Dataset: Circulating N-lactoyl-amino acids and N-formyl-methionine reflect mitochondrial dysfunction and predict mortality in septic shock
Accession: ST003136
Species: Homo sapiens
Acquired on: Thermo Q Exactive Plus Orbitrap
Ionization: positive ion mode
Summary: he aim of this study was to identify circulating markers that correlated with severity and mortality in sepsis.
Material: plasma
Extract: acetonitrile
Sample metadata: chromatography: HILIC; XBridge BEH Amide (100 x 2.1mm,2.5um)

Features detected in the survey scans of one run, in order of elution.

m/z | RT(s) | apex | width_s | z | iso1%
97.076 | 84 | 1.2e6 | 4 | - | -
74.060 | 84 | 1.0e6 | 5 | - | -
115.050 | 84 | 8.4e5 | 5 | - | -
125.071 | 84 | 4.8e5 | 5 | - | -
87.055 | 84 | 2.9e5 | 5 | - | -
86.096 | 85 | 1.6e6 | 5 | - | -
322.186 | 87 | 1.5e6 | 5 | - | -
347.178 | 87 | 1.2e6 | 3 | - | -
185.115 | 87 | 5.6e5 | 5 | - | -
231.086 | 87 | 5.0e5 | 3 | - | -
81.034 | 87 | 4.2e5 | 4 | - | -
171.113 | 87 | 3.6e5 | 5 | - | -
142.123 | 87 | 2.9e5 | 6 | - | -
134.060 | 87 | 2.7e5 | 4 | - | -
110.060 | 87 | 2.1e5 | 6 | - | -
312.045 | 88 | 1.4e6 | 5 | - | -
286.074 | 88 | 1.2e6 | 5 | - | -
376.107 | 88 | 9.4e5 | 3 | - | -
80.049 | 88 | 8.4e5 | 12 | - | -
569.153 | 88 | 8.1e5 | 3 | - | -
166.078 | 88 | 8.0e5 | 6 | - | -
295.227 | 88 | 5.8e5 | 5 | - | -
816.590 | 88 | 5.5e5 | 6 | - | -
199.001 | 88 | 3.0e5 | 5 | - | -
149.117 | 89 | 1.4e6 | 6 | - | -
89.728 | 89 | 1.2e6 | 5 | - | -
804.553 | 89 | 1.1e6 | 6 | 1 | 57
559.260 | 89 | 8.7e5 | 5 | - | -
790.573 | 89 | 8.4e5 | 5 | 1 | 53
363.216 | 89 | 7.6e5 | 6 | - | -
92.731 | 89 | 7.0e5 | 6 | - | -
88.288 | 89 | 6.5e5 | 5 | - | -
848.652 | 89 | 6.3e5 | 6 | 1 | 70
846.636 | 89 | 5.4e5 | 5 | - | -
279.064 | 89 | 5.2e5 | 6 | - | -
128.045 | 89 | 4.9e5 | 7 | - | -
820.583 | 89 | 4.5e5 | 5 | - | -
876.682 | 89 | 4.3e5 | 8 | 1 | 63
874.666 | 89 | 4.2e5 | 6 | - | -
830.566 | 89 | 4.0e5 | 7 | 1 | 75
89.615 | 89 | 3.9e5 | 6 | - | -
288.071 | 89 | 3.8e5 | 6 | - | -
92.843 | 89 | 3.7e5 | 5 | - | -
325.248 | 89 | 3.1e5 | 8 | - | -
776.558 | 89 | 2.9e5 | 6 | - | -
88.399 | 89 | 2.8e5 | 6 | - | -
92.955 | 89 | 2.4e5 | 6 | - | -
227.164 | 89 | 2.1e5 | 7 | - | -
131.107 | 89 | 1.9e5 | 8 | - | -
89.841 | 90 | 1.5e6 | 6 | - | -
796.583 | 90 | 1.3e6 | 7 | 1 | 65
90.176 | 90 | 1.3e6 | 6 | - | -
84.619 | 90 | 7.8e5 | 3 | - | -
89.952 | 90 | 7.5e5 | 5 | - | -
87.509 | 90 | 6.7e5 | 5 | - | -
850.667 | 90 | 5.7e5 | 9 | 1 | 52
86.726 | 90 | 5.5e5 | 6 | - | -
748.527 | 90 | 5.0e5 | 6 | 1 | 36
778.538 | 90 | 4.1e5 | 6 | 1 | 44
878.698 | 90 | 3.3e5 | 14 | 1 | 53
85.397 | 90 | 2.7e5 | 5 | - | -
195.639 | 90 | 2.4e5 | 5 | - | -
822.598 | 90 | 2.4e5 | 9 | - | -
790.539 | 90 | 2.4e5 | 6 | - | -
778.572 | 90 | 1.6e5 | 7 | - | -
85.508 | 90 | 1.4e5 | 6 | - | -
902.697 | 90 | 1.1e5 | 8 | - | -
279.134 | 90 | 1.1e5 | 5 | - | -
87.286 | 91 | 1.4e6 | 6 | - | -
445.154 | 91 | 1.1e6 | 6 | - | -
742.574 | 91 | 1.1e6 | 7 | 1 | 56
792.552 | 91 | 9.8e5 | 8 | 1 | 43
754.539 | 91 | 9.7e5 | 6 | 1 | 47
125.000 | 91 | 8.4e5 | 5 | - | -
84.393 | 91 | 7.3e5 | 6 | - | -
750.544 | 91 | 5.6e5 | 7 | 1 | 65
90.400 | 91 | 2.4e5 | 6 | - | -
173.069 | 92 | 9.2e5 | 7 | - | -
84.060 | 92 | 8.4e5 | 5 | - | -
189.639 | 92 | 5.3e5 | 7 | - | -
394.222 | 92 | 5.1e5 | 7 | - | -
439.174 | 92 | 3.7e5 | 6 | - | -
724.527 | 92 | 3.6e5 | 7 | 1 | 57
184.068 | 92 | 3.5e5 | 9 | - | -
211.144 | 92 | 1.8e5 | 9 | - | -
71.072 | 92 | 1.5e5 | 8 | - | -
825.654 | 92 | 1.4e5 | 12 | - | -
140.011 | 92 | 1.4e5 | 7 | - | -
264.105 | 92 | 1.2e5 | 9 | - | -
87.510 | 94 | 1.3e6 | 7 | - | -
766.536 | 94 | 1.3e6 | 6 | 1 | 42
774.598 | 94 | 1.1e6 | 9 | 1 | 55
81.393 | 94 | 1.1e6 | 6 | - | -
84.731 | 94 | 8.6e5 | 7 | - | -
718.573 | 94 | 7.4e5 | 9 | 1 | 39
135.101 | 94 | 6.6e5 | 5 | - | -
98.984 | 94 | 6.1e5 | 12 | - | -
359.136 | 94 | 5.4e5 | 6 | - | -
81.505 | 94 | 4.4e5 | 6 | - | -
226.099 | 94 | 4.4e5 | 14 | - | -
190.143 | 94 | 2.6e5 | 7 | - | -
331.141 | 94 | 2.4e5 | 19 | - | -
189.890 | 94 | 2.1e5 | 8 | - | -
87.733 | 94 | 1.8e5 | 5 | - | -
852.680 | 94 | 1.5e5 | 9 | - | -
706.538 | 95 | 1.6e6 | 6 | 1 | 48
234.134 | 95 | 1.0e6 | 3 | - | -
742.537 | 95 | 1.0e6 | 7 | 1 | 48
125.000 | 95 | 7.9e5 | 6 | - | -
326.162 | 95 | 7.4e5 | 8 | - | -
354.146 | 95 | 7.0e5 | 5 | - | -
704.523 | 95 | 6.1e5 | 5 | - | -
130.065 | 95 | 5.0e5 | 6 | - | -
720.589 | 95 | 4.7e5 | 10 | 1 | 56
87.622 | 95 | 4.6e5 | 8 | - | -
720.552 | 95 | 4.4e5 | 5 | - | -
140.071 | 95 | 3.6e5 | 7 | - | -
336.135 | 95 | 3.6e5 | 3 | - | -
579.237 | 95 | 3.4e5 | 5 | - | -
169.134 | 95 | 3.1e5 | 7 | - | -
196.144 | 95 | 2.8e5 | 7 | - | -
81.617 | 95 | 2.5e5 | 5 | - | -
86.096 | 95 | 2.4e5 | 18 | - | -
243.170 | 95 | 2.2e5 | 5 | - | -
714.506 | 95 | 2.1e5 | 5 | - | -
728.522 | 95 | 2.0e5 | 6 | - | -
306.065 | 95 | 1.3e5 | 6 | - | -
758.626 | 96 | 1.3e6 | 8 | - | -
718.537 | 96 | 1.1e6 | 7 | 1 | 46
324.135 | 96 | 9.4e5 | 7 | 1 | 11
270.124 | 96 | 3.8e5 | 5 | - | -
256.300 | 96 | 2.5e5 | 7 | - | -
290.091 | 96 | 2.2e5 | 14 | - | -
800.613 | 96 | 2.0e5 | 7 | - | -
464.283 | 96 | 1.7e5 | 7 | - | -
398.326 | 97 | 1.3e6 | 3 | - | -
689.559 | 97 | 9.2e5 | 5 | - | -
785.650 | 97 | 9.1e5 | 7 | 1 | 70
757.621 | 97 | 9.0e5 | 6 | - | -
809.649 | 97 | 8.2e5 | 5 | - | -
691.266 | 97 | 7.1e5 | 6 | - | -
311.164 | 97 | 6.2e5 | 5 | - | -
776.579 | 97 | 5.4e5 | 5 | - | -
472.217 | 97 | 5.1e5 | 3 | - | -
673.527 | 97 | 5.1e5 | 3 | - | -
904.590 | 97 | 5.0e5 | 3 | - | -
727.575 | 97 | 4.5e5 | 3 | - | -
774.563 | 97 | 4.3e5 | 5 | - | -
303.144 | 97 | 4.3e5 | 5 | - | -
783.634 | 97 | 3.3e5 | 6 | - | -
341.117 | 97 | 2.9e5 | 6 | - | -
311.051 | 97 | 2.8e5 | 7 | - | -
338.181 | 97 | 2.3e5 | 7 | - | -
819.640 | 97 | 2.0e5 | 20 | - | -
813.681 | 98 | 1.5e6 | 7 | 1 | 43
816.622 | 98 | 5.8e5 | 13 | 1 | 48
201.160 | 98 | 3.0e5 | 8 | - | -
372.120 | 98 | 3.0e5 | 5 | - | -
124.043 | 98 | 2.3e5 | 8 | - | -
844.653 | 98 | 1.9e5 | 16 | - | -
80.049 | 99 | 1.2e6 | 26 | - | -
280.109 | 99 | 5.1e5 | 19 | - | -
356.125 | 99 | 4.7e5 | 9 | - | -
365.232 | 99 | 4.0e5 | 6 | - | -
211.067 | 99 | 2.4e5 | 9 | - | -
155.083 | 101 | 1.1e6 | 13 | - | -
183.080 | 101 | 8.1e5 | 7 | - | -
96.081 | 101 | 8.0e5 | 13 | - | -
108.081 | 101 | 5.1e5 | 13 | - | -
818.637 | 101 | 5.0e5 | 16 | - | -
299.139 | 101 | 4.0e5 | 5 | - | -
583.254 | 101 | 4.0e5 | 7 | - | -
84.044 | 101 | 2.0e5 | 9 | - | -
266.093 | 101 | 1.2e5 | 8 | - | -
546.355 | 102 | 9.8e5 | 6 | - | -
165.070 | 102 | 8.6e5 | 6 | - | -
169.092 | 102 | 8.0e5 | 6 | - | -
568.339 | 102 | 6.6e5 | 5 | - | -
152.062 | 102 | 4.0e5 | 6 | - | -
356.279 | 102 | 2.5e5 | 8 | - | -
570.355 | 102 | 2.2e5 | 5 | - | -
344.279 | 103 | 1.3e6 | 5 | - | -
508.376 | 103 | 4.5e5 | 5 | - | -
366.264 | 103 | 2.5e5 | 5 | - | -
302.214 | 103 | 2.0e5 | 5 | - | -
74.096 | 104 | 1.5e6 | 9 | - | -
265.204 | 104 | 1.4e6 | 29 | 2 | 33
482.324 | 104 | 1.4e6 | 6 | 1 | 29
126.084 | 104 | 1.1e6 | 13 | - | -
126.101 | 104 | 9.4e5 | 9 | - | -
518.322 | 104 | 7.4e5 | 6 | - | -
502.292 | 104 | 7.2e5 | 7 | 1 | 41
526.293 | 104 | 7.2e5 | 5 | - | -
872.770 | 104 | 3.2e5 | 34 | - | -
896.769 | 104 | 1.5e5 | 26 | - | -
126.138 | 105 | 1.3e6 | 11 | - | -
171.119 | 105 | 1.0e6 | 12 | - | -
494.324 | 105 | 9.7e5 | 8 | 1 | 33
154.095 | 105 | 5.2e5 | 9 | - | -
184.060 | 105 | 4.8e5 | 12 | - | -
